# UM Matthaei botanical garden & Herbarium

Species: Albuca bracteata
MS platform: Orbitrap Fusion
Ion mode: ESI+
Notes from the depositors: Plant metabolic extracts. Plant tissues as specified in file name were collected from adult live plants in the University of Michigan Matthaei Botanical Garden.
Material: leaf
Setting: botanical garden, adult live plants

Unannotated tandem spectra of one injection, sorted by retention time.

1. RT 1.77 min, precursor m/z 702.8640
90.977 (rel. 8)
158.964 (rel. 15)
226.951 (rel. 100)
294.939 (rel. 6)
362.926 (rel. 17)
430.914 (rel. 5)

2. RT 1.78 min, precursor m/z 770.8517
90.977 (rel. 8)
158.964 (rel. 15)
226.951 (rel. 100)
242.925 (rel. 4)
294.939 (rel. 5)
362.926 (rel. 26)
430.914 (rel. 11)

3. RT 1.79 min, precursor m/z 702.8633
90.977 (rel. 6)
106.952 (rel. 3)
158.964 (rel. 12)
226.951 (rel. 100)
242.926 (rel. 11)
294.939 (rel. 6)
362.926 (rel. 19)
372.650 (rel. 3)
387.024 (rel. 4)
430.913 (rel. 6)

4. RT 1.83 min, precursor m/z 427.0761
84.884 (rel. 6)
170.996 (rel. 5)
219.018 (rel. 14)
237.029 (rel. 36)
238.976 (rel. 7)
255.039 (rel. 29)
261.027 (rel. 48)
279.039 (rel. 100)
291.041 (rel. 13)
295.309 (rel. 6)
315.038 (rel. 6)
321.049 (rel. 50)
336.266 (rel. 13)
336.303 (rel. 9)
336.360 (rel. 7)
381.069 (rel. 28)
399.081 (rel. 49)
427.076 (rel. 24)

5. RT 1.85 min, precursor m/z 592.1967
113.962 (rel. 4)
125.164 (rel. 4)
134.032 (rel. 23)
185.042 (rel. 8)
203.053 (rel. 6)
250.080 (rel. 39)
265.922 (rel. 5)
336.249 (rel. 6)
336.285 (rel. 9)
336.354 (rel. 5)
365.106 (rel. 100)
378.780 (rel. 5)
411.982 (rel. 4)

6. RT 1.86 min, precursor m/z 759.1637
55.969 (rel. 4)
231.018 (rel. 7)
261.028 (rel. 53)
273.028 (rel. 7)
279.038 (rel. 20)
291.040 (rel. 14)
321.049 (rel. 44)
336.258 (rel. 9)
336.292 (rel. 10)
351.059 (rel. 21)
381.070 (rel. 27)
389.361 (rel. 6)
399.081 (rel. 38)
417.047 (rel. 100)
425.661 (rel. 5)
435.058 (rel. 16)
441.091 (rel. 98)
501.114 (rel. 7)

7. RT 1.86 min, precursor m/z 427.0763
158.997 (rel. 6)
170.997 (rel. 8)
177.007 (rel. 5)
189.007 (rel. 13)
201.007 (rel. 12)
219.017 (rel. 12)
231.019 (rel. 4)
237.028 (rel. 7)
243.018 (rel. 17)
261.028 (rel. 100)
265.023 (rel. 15)
273.028 (rel. 8)
279.038 (rel. 53)
291.038 (rel. 17)
321.049 (rel. 42)
333.050 (rel. 4)
351.060 (rel. 8)
427.076 (rel. 18)

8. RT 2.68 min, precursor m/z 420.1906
259.122 (rel. 7)
306.137 (rel. 4)
336.231 (rel. 3)
336.269 (rel. 5)
372.169 (rel. 11)
374.185 (rel. 100)
392.194 (rel. 12)
420.190 (rel. 15)

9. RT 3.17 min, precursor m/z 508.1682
102.918 (rel. 6)
152.057 (rel. 37)
163.039 (rel. 14)
163.070 (rel. 4)
165.055 (rel. 5)
193.049 (rel. 9)
193.086 (rel. 6)
195.065 (rel. 6)
209.081 (rel. 21)
210.088 (rel. 18)
336.252 (rel. 11)
361.771 (rel. 5)
376.124 (rel. 100)
376.169 (rel. 9)
386.120 (rel. 5)
496.840 (rel. 5)

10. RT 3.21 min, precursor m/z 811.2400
64.017 (rel. 4)
83.070 (rel. 4)
251.989 (rel. 4)
324.026 (rel. 5)
334.089 (rel. 53)
368.097 (rel. 50)
372.903 (rel. 5)
402.987 (rel. 4)
500.138 (rel. 100)

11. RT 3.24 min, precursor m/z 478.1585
70.098 (rel. 4)
133.029 (rel. 15)
136.898 (rel. 4)
152.057 (rel. 35)
154.086 (rel. 5)
165.055 (rel. 16)
167.070 (rel. 6)
180.078 (rel. 8)
201.821 (rel. 5)
215.249 (rel. 5)
216.173 (rel. 6)
272.337 (rel. 5)
335.882 (rel. 5)
336.232 (rel. 12)
336.293 (rel. 5)
346.114 (rel. 100)

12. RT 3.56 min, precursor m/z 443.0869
97.057 (rel. 3)
98.976 (rel. 7)
137.053 (rel. 3)
158.996 (rel. 27)
177.007 (rel. 22)
219.019 (rel. 4)
277.037 (rel. 34)
295.049 (rel. 100)
313.058 (rel. 23)
336.193 (rel. 8)
336.228 (rel. 5)
337.059 (rel. 38)
438.830 (rel. 4)
443.086 (rel. 9)

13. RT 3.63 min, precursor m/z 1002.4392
87.095 (rel. 3)
105.953 (rel. 4)
181.050 (rel. 32)
300.216 (rel. 7)
318.227 (rel. 18)
336.238 (rel. 100)
431.501 (rel. 4)
480.280 (rel. 5)
498.292 (rel. 26)
1002.441 (rel. 24)

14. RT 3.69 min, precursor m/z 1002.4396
181.049 (rel. 31)
300.216 (rel. 8)
318.227 (rel. 31)
336.147 (rel. 3)
336.183 (rel. 5)
336.238 (rel. 100)
343.102 (rel. 5)
498.291 (rel. 20)
1002.438 (rel. 25)

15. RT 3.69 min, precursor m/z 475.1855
98.976 (rel. 7)
144.981 (rel. 7)
158.996 (rel. 33)
162.991 (rel. 7)
177.007 (rel. 25)
205.002 (rel. 18)
219.018 (rel. 7)
223.013 (rel. 9)
265.023 (rel. 22)
283.034 (rel. 6)
309.136 (rel. 33)
313.132 (rel. 6)
327.148 (rel. 100)
345.159 (rel. 8)
369.159 (rel. 25)
429.179 (rel. 20)
447.188 (rel. 7)
475.189 (rel. 23)

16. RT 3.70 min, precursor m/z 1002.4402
181.049 (rel. 32)
199.061 (rel. 4)
264.195 (rel. 4)
300.217 (rel. 5)
318.226 (rel. 23)
336.238 (rel. 100)
343.102 (rel. 5)
498.291 (rel. 25)
935.782 (rel. 3)
1002.437 (rel. 25)

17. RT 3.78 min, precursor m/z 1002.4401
181.049 (rel. 45)
282.207 (rel. 4)
300.217 (rel. 6)
318.227 (rel. 49)
325.092 (rel. 3)
336.238 (rel. 100)
343.102 (rel. 5)
378.249 (rel. 3)
480.280 (rel. 6)
498.290 (rel. 22)
1002.438 (rel. 27)

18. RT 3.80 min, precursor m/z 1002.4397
181.049 (rel. 38)
264.196 (rel. 4)
282.206 (rel. 4)
300.217 (rel. 5)
318.227 (rel. 18)
325.092 (rel. 4)
336.238 (rel. 100)
343.103 (rel. 4)
480.280 (rel. 3)
498.291 (rel. 22)
1002.438 (rel. 25)

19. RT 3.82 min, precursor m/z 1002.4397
181.049 (rel. 41)
282.207 (rel. 4)
300.217 (rel. 4)
318.228 (rel. 19)
325.092 (rel. 3)
336.238 (rel. 100)
343.102 (rel. 4)
480.281 (rel. 4)
498.291 (rel. 23)
1002.441 (rel. 30)

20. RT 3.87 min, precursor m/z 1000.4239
176.918 (rel. 6)
181.049 (rel. 46)
262.181 (rel. 9)
278.286 (rel. 6)
280.192 (rel. 9)
298.203 (rel. 13)
316.212 (rel. 52)
334.222 (rel. 100)
334.259 (rel. 10)
336.145 (rel. 11)
336.182 (rel. 11)
361.822 (rel. 7)
478.263 (rel. 12)
496.277 (rel. 18)
542.056 (rel. 6)
978.809 (rel. 7)
982.420 (rel. 15)
1000.426 (rel. 31)

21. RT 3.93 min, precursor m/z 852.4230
71.050 (rel. 6)
81.901 (rel. 6)
85.029 (rel. 10)
191.070 (rel. 100)
316.155 (rel. 7)
318.227 (rel. 25)
336.237 (rel. 31)
519.167 (rel. 8)
590.575 (rel. 7)
688.352 (rel. 16)
834.420 (rel. 30)

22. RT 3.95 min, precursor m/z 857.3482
177.007 (rel. 4)
305.106 (rel. 9)
323.117 (rel. 48)
341.128 (rel. 14)
365.127 (rel. 36)
373.954 (rel. 3)
383.136 (rel. 3)
425.148 (rel. 100)
443.159 (rel. 34)
471.154 (rel. 89)
471.221 (rel. 6)
482.094 (rel. 3)
521.163 (rel. 4)

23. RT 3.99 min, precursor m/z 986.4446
165.055 (rel. 42)
183.065 (rel. 4)
282.206 (rel. 5)
300.217 (rel. 6)
309.097 (rel. 4)
318.227 (rel. 38)
327.107 (rel. 4)
336.238 (rel. 100)
480.280 (rel. 5)
498.290 (rel. 25)
968.433 (rel. 3)
986.443 (rel. 24)

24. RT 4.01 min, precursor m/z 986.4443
165.055 (rel. 36)
183.065 (rel. 4)
264.196 (rel. 4)
282.206 (rel. 4)
300.217 (rel. 5)
309.096 (rel. 4)
318.227 (rel. 21)
327.108 (rel. 5)
336.238 (rel. 100)
480.280 (rel. 5)
498.291 (rel. 25)
986.443 (rel. 24)

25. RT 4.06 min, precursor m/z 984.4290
165.055 (rel. 46)
183.064 (rel. 4)
262.180 (rel. 6)
280.190 (rel. 13)
298.202 (rel. 8)
309.097 (rel. 4)
316.212 (rel. 81)
327.108 (rel. 8)
334.222 (rel. 100)
374.187 (rel. 3)
478.266 (rel. 17)
496.276 (rel. 20)
966.422 (rel. 14)
984.432 (rel. 24)

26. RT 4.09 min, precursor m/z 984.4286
79.982 (rel. 5)
106.000 (rel. 6)
165.055 (rel. 51)
169.792 (rel. 6)
250.177 (rel. 6)
280.189 (rel. 6)
298.200 (rel. 9)
316.212 (rel. 51)
334.222 (rel. 100)
478.264 (rel. 8)
496.274 (rel. 24)
920.409 (rel. 7)
966.427 (rel. 7)
984.436 (rel. 30)

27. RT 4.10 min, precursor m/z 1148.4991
181.049 (rel. 48)
199.061 (rel. 3)
266.214 (rel. 3)
284.223 (rel. 8)
302.232 (rel. 20)
320.243 (rel. 90)
325.091 (rel. 7)
343.103 (rel. 6)
362.256 (rel. 4)
446.275 (rel. 3)
464.286 (rel. 10)
482.296 (rel. 100)
644.348 (rel. 25)
986.440 (rel. 10)
1148.496 (rel. 53)

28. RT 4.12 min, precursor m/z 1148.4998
118.862 (rel. 6)
181.050 (rel. 42)
221.155 (rel. 6)
284.219 (rel. 6)
302.233 (rel. 16)
320.209 (rel. 9)
320.244 (rel. 72)
379.391 (rel. 7)
459.261 (rel. 7)
464.285 (rel. 6)
482.296 (rel. 100)
599.616 (rel. 7)
644.345 (rel. 23)
747.108 (rel. 10)
1109.068 (rel. 9)
1148.494 (rel. 52)

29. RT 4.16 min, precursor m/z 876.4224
191.070 (rel. 22)
324.216 (rel. 2)
328.211 (rel. 6)
342.228 (rel. 2)
346.222 (rel. 1)
353.125 (rel. 1)
360.236 (rel. 4)
378.249 (rel. 2)
680.326 (rel. 13)
698.332 (rel. 6)
712.347 (rel. 4)
826.385 (rel. 40)
840.398 (rel. 1)
844.393 (rel. 12)
858.409 (rel. 26)
876.422 (rel. 100)

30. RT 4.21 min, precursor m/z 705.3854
372.169 (rel. 100)
390.180 (rel. 83)
413.196 (rel. 4)
705.384 (rel. 10)
